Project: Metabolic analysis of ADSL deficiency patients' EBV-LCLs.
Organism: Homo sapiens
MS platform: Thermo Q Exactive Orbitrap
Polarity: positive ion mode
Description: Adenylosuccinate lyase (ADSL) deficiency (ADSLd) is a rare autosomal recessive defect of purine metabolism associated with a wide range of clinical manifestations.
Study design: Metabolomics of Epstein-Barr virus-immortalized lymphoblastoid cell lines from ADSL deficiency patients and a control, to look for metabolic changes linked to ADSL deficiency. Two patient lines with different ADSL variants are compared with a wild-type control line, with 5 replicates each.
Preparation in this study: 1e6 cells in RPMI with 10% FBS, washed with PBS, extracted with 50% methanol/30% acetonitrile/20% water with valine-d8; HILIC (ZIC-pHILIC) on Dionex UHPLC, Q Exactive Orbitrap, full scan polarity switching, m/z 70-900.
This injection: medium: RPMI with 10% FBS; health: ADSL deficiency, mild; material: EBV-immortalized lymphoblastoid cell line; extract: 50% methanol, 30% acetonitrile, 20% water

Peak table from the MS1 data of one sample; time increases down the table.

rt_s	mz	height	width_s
1089	186.912	2.1e5	20
1089	636.794	2.1e5	13
1089	166.975	2.0e5	19
1089	292.908	1.4e5	10
1089	484.895	1.1e5	19
1089	349.183	1.1e5	21
1089	302.905	9.2e4	8
1089	206.943	8.5e4	21
1089	171.138	8.3e4	9
1090	128.949	8.5e5	11
1090	147.998	4.8e5	19
1090	128.914	4.0e5	16
1090	128.965	2.0e5	16
1090	128.944	2.0e5	6
1090	168.940	1.9e5	8
1090	122.006	1.3e5	18
1090	305.157	1.3e5	26
1090	358.880	9.0e4	14
1090	154.947	8.2e4	19
1092	128.969	5.7e5	14
1092	242.914	1.7e5	20
1092	261.131	1.2e5	29
1092	393.209	1.1e5	21
1092	524.820	7.2e4	8
1093	356.856	5.5e5	11
1093	462.820	1.9e5	10
1093	458.875	1.6e5	10
1093	626.839	1.4e5	11
1093	732.803	1.3e5	9
1093	213.109	1.1e5	13
1093	144.920	1.0e5	11
1093	816.785	9.2e4	5
1093	182.118	7.6e4	23
1093	398.873	7.3e4	15
1094	542.857	4.5e5	10
1094	396.848	3.6e5	9
1094	480.857	3.4e5	11
1094	418.857	3.3e5	11
1094	502.839	2.5e5	9
1094	564.839	2.3e5	13
